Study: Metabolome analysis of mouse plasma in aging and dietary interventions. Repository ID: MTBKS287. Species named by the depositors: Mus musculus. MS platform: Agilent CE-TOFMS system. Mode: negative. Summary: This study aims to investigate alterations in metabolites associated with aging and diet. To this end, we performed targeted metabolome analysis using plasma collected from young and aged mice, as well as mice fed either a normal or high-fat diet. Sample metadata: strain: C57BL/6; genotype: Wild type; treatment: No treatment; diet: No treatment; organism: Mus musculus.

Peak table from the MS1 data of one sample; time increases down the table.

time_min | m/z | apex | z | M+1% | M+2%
12.38 | 92.368 | 2.9e3 | - | - | -
12.38 | 150.043 | 1.5e3 | - | - | -
12.40 | 121.521 | 1.7e3 | - | - | -
12.41 | 120.281 | 5.0e3 | - | - | -
12.41 | 60.627 | 3.3e3 | - | - | -
12.41 | 60.867 | 2.7e3 | - | - | -
12.42 | 123.990 | 1.7e3 | - | - | -
12.43 | 61.472 | 1.7e3 | - | - | -
12.43 | 121.598 | 1.5e3 | - | - | -
12.43 | 86.002 | 1.4e3 | - | - | -
12.44 | 58.962 | 4.4e3 | - | - | -
12.44 | 62.023 | 2.3e3 | - | - | -
12.44 | 123.993 | 2.0e3 | - | - | -
12.46 | 61.431 | 1.9e3 | - | - | -
12.46 | 152.059 | 1.7e3 | - | - | -
12.47 | 60.166 | 6.8e3 | - | - | -
12.47 | 60.184 | 6.6e3 | - | - | -
12.47 | 682.031 | 1.3e3 | - | - | -
12.48 | 60.206 | 6.4e3 | - | - | -
12.48 | 120.651 | 3.1e3 | - | - | -
12.50 | 294.981 | 2.4e3 | - | - | -
12.53 | 120.382 | 4.6e3 | - | - | -
12.54 | 92.291 | 3.6e3 | - | - | -
12.54 | 121.727 | 1.5e3 | - | - | -
12.54 | 61.947 | 1.3e3 | - | - | -
12.55 | 77.022 | 3.0e3 | - | - | -
12.55 | 60.799 | 2.8e3 | - | - | -
12.56 | 59.959 | 7.0e3 | - | - | -
12.56 | 94.018 | 4.3e3 | - | - | -
12.56 | 61.463 | 1.8e3 | - | - | -
12.56 | 150.048 | 1.6e3 | - | - | -
12.56 | 121.572 | 1.6e3 | - | - | -
12.57 | 92.469 | 2.3e3 | - | - | -
12.57 | 61.299 | 2.1e3 | - | - | -
12.58 | 118.450 | 2.0e3 | - | - | -
12.58 | 106.024 | 1.7e3 | - | - | -
12.60 | 194.984 | 3.0e3 | - | - | -
12.61 | 92.335 | 3.1e3 | - | - | -
12.62 | 58.967 | 4.3e3 | - | - | -
12.63 | 61.399 | 2.0e3 | - | - | -
12.65 | 58.651 | 3.8e3 | - | - | -
12.65 | 118.134 | 1.9e3 | - | - | -
12.65 | 118.932 | 1.9e3 | - | - | -
12.65 | 61.650 | 1.6e3 | - | - | -
12.65 | 682.020 | 1.4e3 | - | - | -
12.66 | 61.952 | 1.4e3 | - | - | -
12.67 | 60.554 | 3.8e3 | - | - | -
12.67 | 121.752 | 1.5e3 | - | - | -
12.68 | 344.977 | 1.7e3 | - | - | -
12.70 | 120.887 | 2.6e3 | - | - | -
12.70 | 123.989 | 2.0e3 | - | - | -
12.70 | 61.682 | 1.5e3 | - | - | -
12.71 | 60.636 | 3.3e3 | - | - | -
12.71 | 94.992 | 2.3e3 | - | - | -
12.71 | 92.615 | 1.5e3 | - | - | -
12.72 | 92.257 | 3.7e3 | - | - | -
12.72 | 60.600 | 3.5e3 | - | - | -
12.72 | 75.980 | 2.4e3 | - | - | -
12.73 | 118.305 | 1.7e3 | - | - | -
12.73 | 682.029 | 1.3e3 | - | - | -
12.74 | 118.235 | 2.0e3 | - | - | -
12.75 | 60.491 | 3.8e3 | - | - | -
12.75 | 121.932 | 1.3e3 | - | - | -
12.77 | 120.804 | 2.8e3 | - | - | -
12.78 | 60.649 | 3.4e3 | - | - | -
12.80 | 120.766 | 2.8e3 | - | - | -
12.80 | 92.615 | 1.6e3 | - | - | -
12.81 | 60.455 | 4.2e3 | - | - | -
12.83 | 121.201 | 2.3e3 | - | - | -
12.84 | 144.995 | 2.5e3 | - | - | -
12.85 | 171.009 | 4.5e3 | - | - | -
12.85 | 60.727 | 3.1e3 | - | - | -
12.86 | 120.172 | 7.0e3 | - | - | -
12.86 | 121.393 | 2.0e3 | - | - | -
12.86 | 124.031 | 1.9e3 | - | - | -
12.86 | 121.637 | 1.8e3 | - | - | -
12.86 | 61.755 | 1.6e3 | - | - | -
12.86 | 77.023 | 1.5e3 | - | - | -
12.86 | 67.971 | 1.3e3 | - | - | -
12.87 | 120.983 | 2.5e3 | - | - | -
12.87 | 118.400 | 1.9e3 | - | - | -
12.87 | 118.894 | 1.5e3 | - | - | -
12.88 | 60.373 | 4.7e3 | - | - | -
12.88 | 58.562 | 2.9e3 | - | - | -
12.88 | 121.566 | 1.7e3 | - | - | -
12.90 | 194.988 | 3.1e3 | - | - | -
12.91 | 60.681 | 3.4e3 | - | - | -
12.91 | 60.953 | 2.4e3 | - | - | -
12.92 | 60.166 | 6.6e3 | - | - | -
12.92 | 187.100 | 1.7e3 | - | - | -
12.94 | 92.268 | 3.9e3 | - | - | -
12.94 | 120.682 | 3.2e3 | - | - | -
12.94 | 61.135 | 2.4e3 | - | - | -
12.94 | 118.160 | 2.0e3 | - | - | -
12.95 | 121.560 | 1.8e3 | - | - | -
12.95 | 121.816 | 1.5e3 | - | - | -
12.96 | 121.701 | 1.5e3 | - | - | -
12.96 | 92.693 | 1.3e3 | - | - | -
12.99 | 134.043 | 2.9e3 | - | - | -
12.99 | 118.362 | 2.0e3 | - | - | -
13.00 | 60.251 | 5.8e3 | - | - | -
13.00 | 120.357 | 4.8e3 | - | - | -
13.00 | 121.630 | 1.5e3 | - | - | -
13.01 | 106.021 | 1.7e3 | - | - | -
13.01 | 118.755 | 1.6e3 | - | - | -
13.01 | 118.850 | 1.6e3 | - | - | -
13.01 | 98.971 | 1.3e3 | - | - | -
13.03 | 60.618 | 3.4e3 | - | - | -
13.03 | 61.217 | 2.2e3 | - | - | -
13.03 | 61.399 | 1.9e3 | - | - | -
13.04 | 122.041 | 2.6e3 | - | - | -
13.04 | 61.774 | 1.4e3 | - | - | -
13.04 | 682.023 | 1.3e3 | - | - | -
13.05 | 58.758 | 4.4e3 | - | - | -
13.05 | 144.995 | 2.6e3 | - | - | -
13.05 | 61.363 | 2.0e3 | - | - | -
13.06 | 121.303 | 2.1e3 | - | - | -
13.07 | 60.166 | 6.7e3 | - | - | -
13.07 | 123.989 | 1.8e3 | - | - | -
13.09 | 120.907 | 2.4e3 | - | - | -
13.09 | 72.995 | 1.7e3 | - | - | -
13.10 | 60.184 | 6.7e3 | - | - | -
13.10 | 124.993 | 2.4e3 | - | - | -
13.11 | 61.627 | 1.6e3 | - | - | -
13.11 | 66.000 | 1.4e3 | - | - | -
13.13 | 58.971 | 4.3e3 | - | - | -
13.14 | 118.116 | 2.0e3 | - | - | -
13.14 | 118.324 | 1.9e3 | - | - | -
13.16 | 118.704 | 1.8e3 | - | - | -
13.16 | 123.993 | 1.8e3 | - | - | -
13.17 | 124.035 | 2.0e3 | - | - | -
13.17 | 106.025 | 1.8e3 | - | - | -
13.17 | 121.675 | 1.6e3 | - | - | -
13.19 | 119.930 | 6.9e3 | - | - | -
13.19 | 60.708 | 3.1e3 | - | - | -
13.20 | 58.629 | 3.9e3 | - | - | -
13.20 | 61.490 | 1.9e3 | - | - | -
13.20 | 61.815 | 1.5e3 | - | - | -
13.21 | 62.028 | 2.4e3 | - | - | -
13.21 | 121.175 | 2.4e3 | - | - | -
13.21 | 61.290 | 2.1e3 | - | - | -
13.21 | 61.436 | 1.9e3 | - | - | -
13.21 | 152.063 | 1.8e3 | - | - | -
13.21 | 62.089 | 1.4e3 | - | - | -
13.22 | 60.166 | 6.5e3 | - | - | -
13.22 | 118.470 | 1.9e3 | - | - | -
13.24 | 60.649 | 3.3e3 | - | - | -
13.24 | 121.445 | 1.9e3 | - | - | -
13.24 | 61.545 | 1.8e3 | - | - | -
13.25 | 118.767 | 1.6e3 | - | - | -
13.25 | 121.971 | 1.3e3 | - | - | -
13.26 | 144.995 | 2.3e3 | - | - | -
13.27 | 119.987 | 6.0e3 | - | - | -
13.27 | 118.958 | 1.7e3 | - | - | -
13.27 | 121.765 | 1.4e3 | - | - | -
13.29 | 61.089 | 3.0e3 | - | - | -
13.29 | 61.112 | 2.7e3 | - | - | -
13.29 | 92.694 | 1.4e3 | - | - | -
13.30 | 60.202 | 6.2e3 | - | - | -
13.30 | 118.666 | 1.8e3 | - | - | -
13.30 | 118.015 | 1.8e3 | - | - | -
13.31 | 58.700 | 4.0e3 | - | - | -
13.31 | 62.031 | 2.4e3 | - | - | -
13.32 | 60.822 | 2.8e3 | - | - | -
13.32 | 121.816 | 1.5e3 | - | - | -
13.34 | 194.988 | 3.2e3 | - | - | -
13.34 | 60.935 | 2.5e3 | - | - | -
13.35 | 120.280 | 5.1e3 | - | - | -
13.35 | 91.004 | 4.6e3 | - | - | -
13.35 | 60.908 | 2.6e3 | - | - | -
13.35 | 666.024 | 1.5e3 | - | - | -
13.35 | 682.030 | 1.3e3 | - | - | -
13.36 | 120.382 | 4.6e3 | - | - | -
13.36 | 58.909 | 3.9e3 | - | - | -
13.36 | 61.563 | 1.6e3 | - | - | -
13.36 | 61.805 | 1.4e3 | - | - | -
13.37 | 58.793 | 4.1e3 | - | - | -
13.37 | 118.071 | 1.8e3 | - | - | -
13.37 | 106.021 | 1.7e3 | - | - | -
13.37 | 61.705 | 1.6e3 | - | - | -
13.37 | 61.682 | 1.5e3 | - | - | -
13.37 | 121.862 | 1.4e3 | - | - | -
13.40 | 60.663 | 3.2e3 | - | - | -
13.41 | 120.319 | 4.9e3 | - | - | -
13.41 | 120.600 | 3.7e3 | - | - | -
13.41 | 92.335 | 3.2e3 | - | - | -
13.41 | 118.014 | 1.8e3 | - | - | -
13.41 | 121.791 | 1.4e3 | - | - | -
13.42 | 62.031 | 2.4e3 | - | - | -
13.42 | 121.894 | 1.4e3 | - | - | -
13.43 | 92.224 | 4.0e3 | - | - | -
13.43 | 120.702 | 3.1e3 | - | - | -
13.43 | 92.492 | 2.1e3 | - | - | -
13.43 | 123.990 | 1.7e3 | - | - | -
13.44 | 120.804 | 2.7e3 | - | - | -
13.44 | 62.122 | 1.4e3 | - | - | -
13.45 | 58.633 | 3.6e3 | - | - | -
13.45 | 144.991 | 2.6e3 | - | - | -
13.46 | 120.274 | 5.4e3 | - | - | -
13.48 | 61.308 | 2.1e3 | - | - | -
13.49 | 61.116 | 3.0e3 | - | - | -
13.49 | 61.249 | 2.1e3 | - | - | -
13.49 | 682.019 | 1.4e3 | - | - | -
13.50 | 58.865 | 4.1e3 | - | - | -
13.50 | 152.059 | 1.6e3 | - | - | -
13.51 | 134.044 | 2.6e3 | - | - | -
13.51 | 92.442 | 2.3e3 | - | - | -
13.51 | 118.596 | 1.7e3 | - | - | -
13.51 | 65.999 | 1.4e3 | - | - | -
13.52 | 60.184 | 7.0e3 | - | - | -
13.52 | 60.554 | 3.7e3 | - | - | -
13.52 | 121.175 | 2.5e3 | - | - | -
13.52 | 121.252 | 2.2e3 | - | - | -
13.52 | 118.971 | 1.7e3 | - | - | -
13.53 | 58.731 | 4.2e3 | - | - | -
13.54 | 60.166 | 7.0e3 | - | - | -
13.54 | 77.023 | 2.0e3 | - | - | -
13.54 | 92.638 | 1.5e3 | - | - | -
13.55 | 61.244 | 2.1e3 | - | - | -
13.55 | 61.618 | 1.6e3 | - | - | -
13.55 | 72.996 | 1.5e3 | - | - | -
13.56 | 75.980 | 2.6e3 | - | - | -
13.56 | 106.021 | 1.8e3 | - | - | -
13.56 | 199.967 | 1.6e3 | - | - | -
13.58 | 118.964 | 1.6e3 | - | - | -
13.58 | 62.144 | 1.3e3 | - | - | -
13.59 | 120.414 | 4.3e3 | - | - | -
13.59 | 194.984 | 2.9e3 | - | - | -
13.59 | 60.817 | 2.8e3 | - | - | -
13.59 | 103.004 | 2.3e3 | - | - | -
13.59 | 106.025 | 1.9e3 | - | - | -
13.60 | 60.894 | 2.6e3 | - | - | -
13.61 | 73.030 | 1.5e3 | - | - | -
13.63 | 710.049 | 5.1e3 | 1 | 22 | -
13.64 | 89.540 | 2.1e3 | - | - | -
13.66 | 58.971 | 4.2e3 | - | - | -
13.66 | 91.031 | 3.5e3 | - | - | -
13.66 | 92.441 | 2.3e3 | - | - | -
13.66 | 118.419 | 1.8e3 | - | - | -
13.66 | 118.818 | 1.6e3 | - | - | -
13.66 | 61.728 | 1.4e3 | - | - | -
13.69 | 66.001 | 1.3e3 | - | - | -
13.70 | 135.032 | 3.0e3 | - | - | -
13.70 | 62.028 | 2.5e3 | - | - | -
13.70 | 121.278 | 2.1e3 | - | - | -
13.71 | 58.541 | 2.9e3 | - | - | -
13.71 | 61.089 | 2.9e3 | - | - | -
13.71 | 120.868 | 2.5e3 | - | - | -
13.71 | 121.316 | 2.0e3 | - | - | -
13.72 | 119.904 | 7.1e3 | - | - | -
13.72 | 59.958 | 7.0e3 | - | - | -
13.72 | 186.046 | 2.4e3 | - | - | -
13.72 | 118.615 | 1.8e3 | - | - | -
13.73 | 120.274 | 5.2e3 | - | - | -
13.73 | 118.122 | 2.0e3 | - | - | -
13.76 | 134.047 | 2.2e3 | - | - | -
13.76 | 121.406 | 1.8e3 | - | - | -
13.78 | 124.035 | 2.0e3 | - | - | -
13.78 | 121.829 | 1.4e3 | - | - | -
13.79 | 60.744 | 2.9e3 | - | - | -
13.79 | 152.059 | 1.5e3 | - | - | -
13.80 | 90.001 | 5.1e3 | - | - | -
13.80 | 121.502 | 1.7e3 | - | - | -
13.80 | 121.707 | 1.5e3 | - | - | -
13.81 | 58.740 | 4.2e3 | - | - | -
13.81 | 134.043 | 2.7e3 | - | - | -
13.82 | 60.849 | 2.6e3 | - | - | -
13.82 | 118.147 | 1.9e3 | - | - | -
13.82 | 62.057 | 1.4e3 | - | - | -
13.83 | 120.574 | 3.6e3 | - | - | -
13.83 | 121.470 | 1.8e3 | - | - | -
13.83 | 61.440 | 1.8e3 | - | - | -
13.84 | 61.540 | 1.7e3 | - | - | -
13.84 | 118.983 | 1.6e3 | - | - | -
13.84 | 186.045 | 1.4e3 | - | - | -
13.86 | 58.971 | 4.1e3 | - | - | -
13.86 | 61.376 | 1.9e3 | - | - | -
13.88 | 60.247 | 5.6e3 | - | - | -
13.88 | 144.990 | 2.5e3 | - | - | -
13.88 | 118.754 | 1.7e3 | - | - | -
13.89 | 194.983 | 3.1e3 | - | - | -
13.91 | 118.198 | 2.0e3 | - | - | -
13.92 | 60.184 | 6.4e3 | - | - | -
13.92 | 120.210 | 6.0e3 | - | - | -
13.92 | 121.181 | 2.3e3 | - | - | -
13.92 | 344.977 | 1.7e3 | - | - | -
13.92 | 152.063 | 1.6e3 | - | - | -
13.93 | 120.280 | 5.4e3 | - | - | -
13.94 | 121.136 | 2.7e3 | - | - | -
13.94 | 62.029 | 2.5e3 | - | - | -
13.95 | 60.428 | 4.4e3 | - | - | -
13.95 | 92.402 | 2.7e3 | - | - | -
13.95 | 134.047 | 2.5e3 | - | - | -
13.95 | 61.226 | 2.2e3 | - | - | -
13.96 | 118.856 | 1.7e3 | - | - | -
13.96 | 61.545 | 1.7e3 | - | - | -
13.96 | 65.998 | 1.3e3 | - | - | -
13.98 | 58.580 | 3.3e3 | - | - | -
13.98 | 77.022 | 2.3e3 | - | - | -
13.98 | 118.375 | 2.0e3 | - | - | -
13.98 | 682.031 | 1.3e3 | - | - | -
13.99 | 92.313 | 3.4e3 | - | - | -
13.99 | 194.989 | 3.2e3 | - | - | -
14.00 | 137.047 | 2.1e3 | - | - | -
14.01 | 58.967 | 4.6e3 | - | - | -
14.02 | 94.992 | 2.0e3 | - | - | -
14.02 | 61.828 | 1.4e3 | - | - | -
14.04 | 61.682 | 1.6e3 | - | - | -
14.05 | 60.166 | 6.6e3 | - | - | -
14.05 | 60.292 | 5.4e3 | - | - | -
14.05 | 106.021 | 2.1e3 | - | - | -
14.07 | 682.021 | 1.4e3 | - | - | -
14.08 | 94.016 | 4.8e3 | - | - | -
14.08 | 117.945 | 1.5e3 | - | - | -
14.08 | 61.673 | 1.4e3 | - | - | -
14.09 | 119.987 | 6.2e3 | - | - | -
14.09 | 60.401 | 4.5e3 | - | - | -
14.09 | 92.358 | 3.0e3 | - | - | -
14.09 | 120.958 | 2.3e3 | - | - | -
14.10 | 60.699 | 3.3e3 | - | - | -
14.10 | 121.726 | 1.5e3 | - | - | -
14.11 | 60.464 | 4.2e3 | - | - | -
14.11 | 61.299 | 2.2e3 | - | - | -
14.11 | 61.773 | 1.5e3 | - | - | -
14.12 | 120.312 | 5.1e3 | - | - | -
14.12 | 61.199 | 2.3e3 | - | - | -
14.12 | 137.042 | 2.1e3 | - | - | -
14.13 | 60.184 | 6.5e3 | - | - | -
14.13 | 134.043 | 2.9e3 | - | - | -
14.13 | 121.239 | 2.3e3 | - | - | -
14.14 | 60.944 | 2.5e3 | - | - | -
14.14 | 118.097 | 2.0e3 | - | - | -
14.15 | 92.335 | 3.3e3 | - | - | -
14.18 | 60.590 | 3.7e3 | - | - | -
14.18 | 118.818 | 1.6e3 | - | - | -
14.18 | 77.023 | 1.6e3 | - | - | -
14.18 | 682.028 | 1.3e3 | - | - | -
14.18 | 79.017 | 1.3e3 | - | - | -
14.20 | 118.198 | 2.0e3 | - | - | -
14.21 | 60.148 | 7.1e3 | - | - | -
14.21 | 92.313 | 3.4e3 | - | - | -
14.21 | 118.571 | 1.9e3 | - | - | -
14.21 | 61.344 | 1.8e3 | - | - | -
14.21 | 118.469 | 1.8e3 | - | - | -
14.21 | 92.749 | 1.3e3 | - | - | -
14.22 | 120.536 | 3.7e3 | - | - | -
14.23 | 60.817 | 3.0e3 | - | - | -
14.23 | 61.910 | 1.3e3 | - | - | -
14.23 | 65.998 | 1.3e3 | - | - | -
14.24 | 60.184 | 6.7e3 | - | - | -
14.24 | 120.286 | 5.2e3 | - | - | -
14.24 | 58.971 | 4.1e3 | - | - | -
14.25 | 137.042 | 1.9e3 | - | - | -
14.25 | 61.445 | 1.7e3 | - | - | -
14.25 | 150.048 | 1.6e3 | - | - | -
14.25 | 121.669 | 1.5e3 | - | - | -
14.27 | 58.882 | 4.2e3 | - | - | -
14.27 | 121.926 | 1.4e3 | - | - | -
14.28 | 119.987 | 6.3e3 | - | - | -
14.28 | 58.941 | 4.6e3 | - | - | -
14.28 | 60.509 | 3.8e3 | - | - | -
14.28 | 118.881 | 1.6e3 | - | - | -
14.30 | 60.590 | 3.6e3 | - | - | -
14.30 | 122.046 | 2.5e3 | - | - | -
14.33 | 120.306 | 5.0e3 | - | - | -
14.33 | 118.926 | 1.7e3 | - | - | -
14.34 | 92.291 | 3.3e3 | - | - | -
14.34 | 118.539 | 1.8e3 | - | - | -
14.34 | 344.977 | 1.5e3 | - | - | -
14.35 | 58.603 | 3.6e3 | - | - | -
14.37 | 58.937 | 4.5e3 | - | - | -
14.37 | 60.808 | 2.8e3 | - | - | -
14.37 | 115.038 | 2.6e3 | - | - | -
14.38 | 120.357 | 4.7e3 | - | - | -
14.38 | 118.755 | 1.6e3 | - | - | -
14.39 | 58.909 | 4.1e3 | - | - | -
14.39 | 60.677 | 3.2e3 | - | - | -
14.39 | 60.944 | 2.4e3 | - | - | -
14.39 | 77.023 | 1.4e3 | - | - | -
14.40 | 60.166 | 6.8e3 | - | - | -
14.40 | 118.546 | 1.9e3 | - | - | -
14.41 | 120.172 | 7.4e3 | - | - | -
14.41 | 120.868 | 2.6e3 | - | - | -
14.41 | 144.995 | 2.6e3 | - | - | -
14.42 | 61.276 | 2.1e3 | - | - | -
14.43 | 123.993 | 1.8e3 | - | - | -
14.44 | 120.440 | 4.2e3 | - | - | -
14.44 | 61.472 | 1.7e3 | - | - | -
14.44 | 92.660 | 1.5e3 | - | - | -
14.45 | 89.027 | 2.6e3 | - | - | -
14.45 | 118.704 | 1.6e3 | - | - | -
14.45 | 73.028 | 1.4e3 | - | - | -
14.47 | 60.541 | 3.7e3 | - | - | -
14.48 | 61.527 | 1.7e3 | - | - | -
14.48 | 118.970 | 1.7e3 | - | - | -
14.49 | 58.971 | 4.3e3 | - | - | -
14.50 | 188.984 | 1.5e3 | - | - | -
14.51 | 120.945 | 2.5e3 | - | - | -
14.51 | 118.546 | 1.9e3 | - | - | -
14.52 | 58.802 | 4.2e3 | - | - | -
